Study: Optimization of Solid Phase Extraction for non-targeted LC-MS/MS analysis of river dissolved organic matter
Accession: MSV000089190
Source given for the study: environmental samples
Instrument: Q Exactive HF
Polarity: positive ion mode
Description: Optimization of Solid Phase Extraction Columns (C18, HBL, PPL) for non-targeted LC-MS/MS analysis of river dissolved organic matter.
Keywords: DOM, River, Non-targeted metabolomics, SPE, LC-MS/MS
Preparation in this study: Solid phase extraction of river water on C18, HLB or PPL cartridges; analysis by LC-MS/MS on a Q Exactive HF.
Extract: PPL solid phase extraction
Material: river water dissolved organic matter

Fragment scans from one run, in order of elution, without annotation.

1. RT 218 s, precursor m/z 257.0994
ms2 <- data.frame(mz = c(105.070, 131.085, 147.081, 155.086, 169.101, 171.117, 183.116, 187.076, 211.075, 211.111, 215.106, 229.085, 229.121, 257.099),
  intensity = c(4, 4, 5, 5, 6, 5, 11, 4, 6, 11, 5, 5, 11, 100))

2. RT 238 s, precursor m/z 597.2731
ms2 <- data.frame(mz = c(74.097, 214.150, 277.001, 374.872, 461.031, 481.264, 539.267, 597.274),
  intensity = c(5, 4, 4, 4, 4, 26, 55, 100))

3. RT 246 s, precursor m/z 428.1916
ms2 <- data.frame(mz = c(57.071, 74.097, 99.045, 107.085, 112.085, 171.115, 199.075, 221.193, 254.058, 259.133, 322.196, 347.149, 357.174, 375.145),
  intensity = c(15, 100, 6, 6, 6, 6, 8, 18, 6, 8, 6, 11, 7, 9))

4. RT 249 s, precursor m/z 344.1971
ms2 <- data.frame(mz = c(57.071, 74.097, 89.060, 131.049, 180.081, 210.092, 217.122, 244.766, 253.097, 254.081, 263.129, 268.122, 291.126, 298.113),
  intensity = c(13, 100, 5, 3, 27, 25, 5, 3, 14, 30, 4, 3, 3, 3))

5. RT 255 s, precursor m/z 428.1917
ms2 <- data.frame(mz = c(57.071, 74.097, 89.060, 133.086, 170.149, 219.251, 347.148),
  intensity = c(9, 100, 7, 7, 5, 16, 11))

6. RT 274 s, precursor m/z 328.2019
ms2 <- data.frame(mz = c(57.071, 74.097, 104.130, 192.080, 194.096, 201.125, 222.820, 230.120, 237.102, 275.126, 282.117),
  intensity = c(7, 80, 5, 10, 67, 5, 9, 6, 100, 5, 6))

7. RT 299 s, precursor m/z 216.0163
ms2 <- data.frame(mz = c(54.003, 165.012, 166.019, 216.016),
  intensity = c(1, 17, 37, 100))

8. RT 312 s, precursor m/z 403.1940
ms2 <- data.frame(mz = c(219.069, 273.167, 331.173, 345.187, 403.192),
  intensity = c(4, 11, 100, 4, 61))

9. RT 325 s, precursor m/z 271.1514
ms2 <- data.frame(mz = c(93.070, 169.101, 171.081, 183.116, 197.096, 197.133, 211.112, 225.091, 225.128, 225.165, 229.121, 253.087, 253.122, 271.153),
  intensity = c(8, 17, 7, 11, 13, 12, 14, 8, 20, 8, 9, 7, 14, 100))

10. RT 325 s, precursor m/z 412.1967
ms2 <- data.frame(mz = c(59.050, 66.960, 74.097, 86.902, 99.045, 201.967, 219.069, 303.320, 331.152, 406.797),
  intensity = c(11, 6, 100, 6, 7, 7, 33, 12, 10, 8))

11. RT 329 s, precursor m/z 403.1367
ms2 <- data.frame(mz = c(74.097, 83.050, 88.084, 161.097, 163.076, 185.095, 231.083, 273.167, 303.330, 331.172, 331.210, 345.132, 345.185, 403.134),
  intensity = c(5, 4, 4, 4, 4, 4, 26, 12, 5, 100, 42, 9, 5, 51))

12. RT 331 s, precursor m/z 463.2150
ms2 <- data.frame(mz = c(74.097, 83.050, 107.085, 165.199, 187.058, 213.073, 218.155, 229.141, 231.083, 255.156, 300.369, 303.346, 307.728, 318.994),
  intensity = c(4, 3, 3, 2, 56, 5, 12, 100, 13, 14, 2, 2, 2, 3))
